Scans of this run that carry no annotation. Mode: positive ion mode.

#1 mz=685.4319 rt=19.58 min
<m_z>157.1049 229.1364 265.0941 267.1657 549.4781 664.1018 683.4343 683.5402 683.6099 685.4337</m_z>
<intensity>0.02 0.02 0.02 0.02 0.03 0.02 0.05 0.02 0.02 1.00</intensity>

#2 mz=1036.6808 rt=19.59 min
<m_z>215.0984 360.2037 441.2622 685.4517 686.4620 693.4329 901.5819 902.5909 903.5842 1036.6843</m_z>
<intensity>0.18 0.18 0.19 0.16 0.14 0.17 1.00 0.52 0.22 0.38</intensity>

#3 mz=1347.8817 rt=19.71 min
<m_z>265.2563 632.7819 685.4321 685.5015 686.4378 687.4543 688.4437 901.5858 957.3237 1347.8976</m_z>
<intensity>0.08 0.07 1.00 0.10 0.43 0.20 0.10 0.09 0.09 0.12</intensity>

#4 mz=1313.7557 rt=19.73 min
<m_z>189.1272 226.9422 648.6207 655.4833 685.4542 809.0681 901.5920 902.4373 1131.7078 1313.7598</m_z>
<intensity>0.10 0.10 0.14 0.10 0.13 0.10 0.28 0.11 0.11 1.00</intensity>

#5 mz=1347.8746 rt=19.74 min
<m_z>636.7731 685.1519 685.4346 686.4348 687.4396 688.4196 690.5286 914.5748 1130.6899 1347.8848</m_z>
<intensity>0.05 0.06 1.00 0.50 0.15 0.05 0.05 0.06 0.05 0.16</intensity>

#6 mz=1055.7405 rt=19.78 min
<m_z>226.9487 393.2942 394.3005 685.4329 686.4378 687.4380 688.4729 901.5862 902.5811 1055.7319</m_z>
<intensity>0.04 0.74 0.23 1.00 0.50 0.15 0.05 0.05 0.04 0.10</intensity>

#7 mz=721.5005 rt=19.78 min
<m_z>226.9486 387.2781 447.9035 551.3157 607.3920 664.4546 685.4339 686.4242 719.3944 719.4807</m_z>
<intensity>0.09 0.09 0.08 0.07 0.07 0.08 1.00 0.16 0.08 0.10</intensity>

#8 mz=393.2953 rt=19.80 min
<m_z>149.0253 171.8630 171.9195 268.7650 279.0752 310.1810 341.8692 368.8757 391.2388 393.2952</m_z>
<intensity>0.02 0.01 0.01 0.01 0.01 0.01 0.01 0.01 0.02 1.00</intensity>

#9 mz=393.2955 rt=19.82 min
<m_z>101.0795 140.0063 226.9475 239.2598 251.8246 326.8999 329.9297 353.3647 358.7051 393.2968</m_z>
<intensity>0.01 0.01 0.01 0.01 0.01 0.01 0.01 0.01 0.01 1.00</intensity>

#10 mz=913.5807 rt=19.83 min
<m_z>158.9610 226.1447 226.9524 255.1774 301.0505 442.8466 608.9849 686.4154 911.6013 913.5789</m_z>
<intensity>0.09 0.08 0.08 0.08 0.09 0.08 0.08 0.10 0.11 1.00</intensity>

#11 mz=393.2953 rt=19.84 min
<m_z>117.9212 121.0235 214.2089 228.9405 231.8074 237.1992 282.3236 286.2870 313.6897 393.2975</m_z>
<intensity>0.01 0.01 0.01 0.01 0.01 0.01 0.01 0.01 0.02 1.00</intensity>

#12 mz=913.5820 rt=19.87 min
<m_z>158.9666 226.9520 242.9282 253.1802 362.9258 430.9056 498.8793 566.9098 664.4373 913.5802</m_z>
<intensity>0.12 0.21 0.18 0.12 0.18 0.13 0.15 0.17 0.11 1.00</intensity>

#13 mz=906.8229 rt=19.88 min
<m_z>158.9631 226.9506 362.9241 430.9137 498.8914 702.8552 770.8511 902.5805 903.5897 904.5892</m_z>
<intensity>0.16 1.00 0.24 0.23 0.40 0.23 0.20 0.38 0.47 0.25</intensity>

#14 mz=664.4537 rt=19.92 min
<m_z>226.9478 362.9254 430.9138 439.1967 495.2622 551.3207 607.3745 620.4321 661.4732 664.4489</m_z>
<intensity>0.44 0.14 0.17 0.21 0.34 0.16 0.13 0.21 0.11 1.00</intensity>

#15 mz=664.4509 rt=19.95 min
<m_z>158.9640 226.9495 362.9222 439.2036 440.1980 495.2626 496.2645 608.3923 620.4283 664.4503</m_z>
<intensity>0.22 0.57 0.22 0.27 0.22 0.25 0.17 0.17 0.15 1.00</intensity>

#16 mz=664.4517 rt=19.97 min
<m_z>158.9632 362.9198 396.2146 430.9112 439.2026 495.2676 496.2695 607.3838 608.3735 664.4533</m_z>
<intensity>0.40 0.22 0.14 0.16 0.31 0.28 0.28 0.23 0.14 1.00</intensity>

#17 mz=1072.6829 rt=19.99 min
<m_z>226.9498 362.9194 430.9123 566.8798 634.8765 664.4529 685.4317 702.8598 869.8433 1072.6879</m_z>
<intensity>0.21 0.12 0.07 0.07 0.06 0.06 0.19 0.05 0.06 1.00</intensity>

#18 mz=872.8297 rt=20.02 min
<m_z>158.9645 226.9511 294.9422 362.9265 430.9103 498.9037 566.8809 634.8790 702.8585 770.8468</m_z>
<intensity>0.23 1.00 0.17 0.29 0.57 0.21 0.25 0.18 0.21 0.19</intensity>

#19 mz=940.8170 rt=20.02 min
<m_z>158.9651 226.9511 362.9262 430.9122 498.9046 566.8828 634.8715 702.8630 770.8473 838.8508</m_z>
<intensity>0.55 1.00 0.56 0.73 0.40 0.32 0.27 0.48 0.30 0.27</intensity>

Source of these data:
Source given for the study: Microbial and fungal isolates from lichen
Mass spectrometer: maXis
Material: agar culture extract
Title: Lichen isolates
MassIVE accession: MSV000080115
